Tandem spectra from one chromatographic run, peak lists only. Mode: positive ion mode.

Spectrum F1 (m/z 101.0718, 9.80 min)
(101.073,100) | (101.131,10) | (101.109,5) | (101.241,2)

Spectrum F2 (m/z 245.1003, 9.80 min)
(245.102,100) | (107.969,75) | (90.977,29) | (165.110,26) | (205.128,22) | (108.128,11)

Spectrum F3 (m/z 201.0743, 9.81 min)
(201.077,100) | (107.044,22) | (192.076,17) | (199.019,12)

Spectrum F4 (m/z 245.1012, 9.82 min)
(245.100,100) | (176.027,23) | (165.114,20) | (92.979,15) | (242.281,15) | (108.969,14)

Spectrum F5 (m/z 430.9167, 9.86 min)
(226.948,100) | (176.971,11) | (322.832,9) | (362.913,9) | (429.248,9) | (254.931,8) | (340.882,8) | (227.952,8) | (300.883,7) | (315.841,7) | (294.093,6) | (365.016,6) | (352.923,6) | (252.867,4)

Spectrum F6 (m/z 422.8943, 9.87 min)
(240.915,100) | (222.902,59) | (216.923,50) | (376.895,35) | (218.918,34) | (246.885,31) | (379.765,29) | (241.917,27) | (242.910,26) | (244.889,26) | (377.903,25) | (340.353,23) | (355.890,23) | (300.892,22)

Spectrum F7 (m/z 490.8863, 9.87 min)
(226.961,100) | (489.304,100) | (216.923,85) | (240.922,82) | (125.127,51) | (280.922,43) | (382.857,37) | (352.811,36) | (249.040,33) | (323.880,32) | (282.908,31) | (377.896,30) | (398.877,29) | (242.913,28)

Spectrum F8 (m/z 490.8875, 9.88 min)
(240.919,100) | (308.901,56) | (376.904,33) | (444.879,30) | (312.872,29) | (376.935,26) | (340.854,24) | (330.888,22) | (400.851,21) | (217.083,19) | (416.895,18) | (376.879,17) | (242.921,17) | (446.881,16)

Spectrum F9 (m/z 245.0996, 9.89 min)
(124.086,100) | (228.106,46)

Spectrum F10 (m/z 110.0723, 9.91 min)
(109.077,100) | (110.074,67) | (110.089,33) | (110.053,13)

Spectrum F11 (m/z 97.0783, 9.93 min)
(97.077,100) | (97.143,13)

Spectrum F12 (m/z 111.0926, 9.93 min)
(111.092,100) | (106.015,9)

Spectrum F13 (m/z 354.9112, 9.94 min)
(338.871,100) | (216.922,64) | (226.950,64) | (320.868,55) | (282.283,50) | (325.103,42) | (308.907,40) | (310.888,38) | (240.978,31) | (240.919,29) | (222.902,27) | (258.927,26) | (158.972,24) | (339.183,14)

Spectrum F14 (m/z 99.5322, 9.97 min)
(88.024,100) | (97.029,55) | (91.028,15) | (79.019,13) | (98.010,9) | (98.027,4)

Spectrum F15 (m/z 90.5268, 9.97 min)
(88.024,100) | (79.020,35) | (78.931,6)

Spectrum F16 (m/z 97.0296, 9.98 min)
(88.024,100) | (78.994,35)

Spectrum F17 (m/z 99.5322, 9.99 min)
(88.024,100) | (97.029,90) | (79.018,50) | (98.028,5) | (82.016,4) | (97.009,4)

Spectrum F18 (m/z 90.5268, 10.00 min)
(88.023,100) | (79.018,47) | (81.034,7) | (87.002,7)

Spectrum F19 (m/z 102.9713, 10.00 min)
(84.961,100) | (88.025,31) | (102.970,23) | (91.027,18) | (97.028,14) | (79.019,11) | (83.011,5)

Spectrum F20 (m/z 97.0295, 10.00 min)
(79.000,100)

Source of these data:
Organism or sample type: Homo sapiens
Acquired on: maXis
Clinical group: healthy
Method: C18 reverse phase, ESI positive, maXis
Extract: ethanol-water 1:1
Material: facial skin swab
Study: Shiseido skin samples
Repository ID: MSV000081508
